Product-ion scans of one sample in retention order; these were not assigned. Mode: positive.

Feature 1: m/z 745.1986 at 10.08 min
409.277 14
438.298 18
496.341 12
725.515 28
725.853 32
741.507 15
741.846 30
742.176 20
742.519 23
745.199 999

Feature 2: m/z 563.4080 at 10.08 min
90.979 286
158.968 425
226.958 999
371.247 101
389.263 129
409.275 102
438.298 77
447.302 119
560.719 105
561.398 125

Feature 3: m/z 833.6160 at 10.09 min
226.958 88
389.260 56
447.305 70
505.347 60
679.474 52
829.580 313
830.083 999
830.585 646
831.086 285
831.588 67

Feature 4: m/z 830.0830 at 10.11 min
117.094 39
175.136 30
226.957 66
389.258 37
447.306 35
505.340 43
563.395 39
827.554 30
828.571 41
830.079 999

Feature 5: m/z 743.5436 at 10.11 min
226.957 694
265.972 581
380.257 645
389.258 624
438.297 877
467.320 574
525.364 647
725.513 728
741.517 999
741.850 950

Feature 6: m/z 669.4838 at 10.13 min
90.980 36
129.992 30
158.970 38
226.956 117
227.960 21
666.643 23
667.498 42
667.796 43
667.954 76
669.484 999

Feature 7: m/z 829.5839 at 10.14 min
117.095 32
216.931 54
226.957 101
352.908 24
420.890 29
563.389 32
737.522 27
805.218 51
826.541 38
829.578 999

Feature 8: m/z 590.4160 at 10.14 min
142.940 33
216.928 25
226.956 34
322.873 24
570.733 101
571.063 67
571.396 28
587.562 162
588.567 64
590.415 999

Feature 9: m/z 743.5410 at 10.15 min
226.958 839
438.298 917
467.321 914
496.342 741
525.370 821
554.383 792
725.851 797
737.516 765
741.504 999
741.858 733

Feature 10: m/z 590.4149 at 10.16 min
142.943 23
216.927 12
252.883 13
337.120 15
447.309 14
570.732 21
571.066 17
587.562 76
588.570 39
590.416 999

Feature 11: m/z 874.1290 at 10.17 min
226.956 12
447.302 11
505.346 8
563.388 7
621.439 7
844.603 47
845.106 38
845.611 11
872.617 68
874.128 999

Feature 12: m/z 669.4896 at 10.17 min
90.979 35
158.970 86
226.958 194
265.970 47
656.945 32
667.451 56
667.496 55
667.799 45
667.940 57
669.485 999

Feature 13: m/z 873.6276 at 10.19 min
117.095 5
175.139 5
447.306 9
505.347 6
563.388 7
621.432 6
737.521 6
844.597 9
845.106 8
873.625 999

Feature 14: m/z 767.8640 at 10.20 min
226.957 199
362.938 50
744.865 853
745.199 999
745.537 646
745.866 293
746.206 174
746.531 51
765.180 42
766.203 48

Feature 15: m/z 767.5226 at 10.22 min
226.958 167
744.864 759
745.112 51
745.199 999
745.531 807
745.867 376
746.194 159
746.533 83
764.857 41
765.518 57

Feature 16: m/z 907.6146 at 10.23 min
226.956 65
872.617 45
873.117 43
873.624 999
874.125 930
874.628 573
875.130 232
875.629 62

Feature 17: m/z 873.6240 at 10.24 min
389.258 5
447.302 6
505.346 6
563.390 7
621.437 7
679.476 6
873.624 999

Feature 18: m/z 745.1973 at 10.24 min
380.256 8
409.277 9
438.300 12
447.303 9
467.321 8
496.346 10
525.364 7
554.388 8
679.477 7
745.198 999

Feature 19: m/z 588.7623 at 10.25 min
380.255 379
389.260 839
409.275 496
447.302 935
505.347 999
506.354 358
563.392 763

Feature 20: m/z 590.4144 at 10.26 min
389.264 5
590.414 999

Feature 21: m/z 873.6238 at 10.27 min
505.347 6
563.388 7
621.433 6
679.475 8
737.519 6
873.624 999

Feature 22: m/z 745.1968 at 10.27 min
409.276 10
438.299 7
438.799 7
447.304 7
467.320 11
467.824 9
496.342 11
525.361 8
621.433 7
745.197 999

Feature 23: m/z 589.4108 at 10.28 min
175.138 72
216.928 53
313.203 70
389.255 134
409.276 67
447.305 104
505.351 104
563.390 82
587.561 194
589.408 999

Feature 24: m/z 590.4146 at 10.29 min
505.345 5
587.563 6
590.414 999

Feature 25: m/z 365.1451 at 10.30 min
90.978 634
105.037 47
158.969 503
184.895 56
226.959 104
365.146 999

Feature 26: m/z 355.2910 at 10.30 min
80.949 68
90.979 118
158.967 41
353.277 27
355.292 999

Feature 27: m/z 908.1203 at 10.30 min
873.623 999
874.125 821
874.628 425
875.128 192
875.630 74

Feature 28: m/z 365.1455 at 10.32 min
90.978 796
158.968 502
163.081 41
184.897 41
226.959 169
243.104 44
365.147 999

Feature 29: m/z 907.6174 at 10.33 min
226.956 70
430.921 46
873.623 999
874.126 972
874.627 621
875.129 253
875.631 55
903.646 78
904.154 77

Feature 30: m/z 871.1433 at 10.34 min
117.095 652
175.137 399
226.957 495
389.261 455
447.300 599
505.345 999
563.398 550
621.433 840
679.474 465
737.509 653

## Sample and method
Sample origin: Homo sapiens
Acquired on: impact
Material: Urine
Method: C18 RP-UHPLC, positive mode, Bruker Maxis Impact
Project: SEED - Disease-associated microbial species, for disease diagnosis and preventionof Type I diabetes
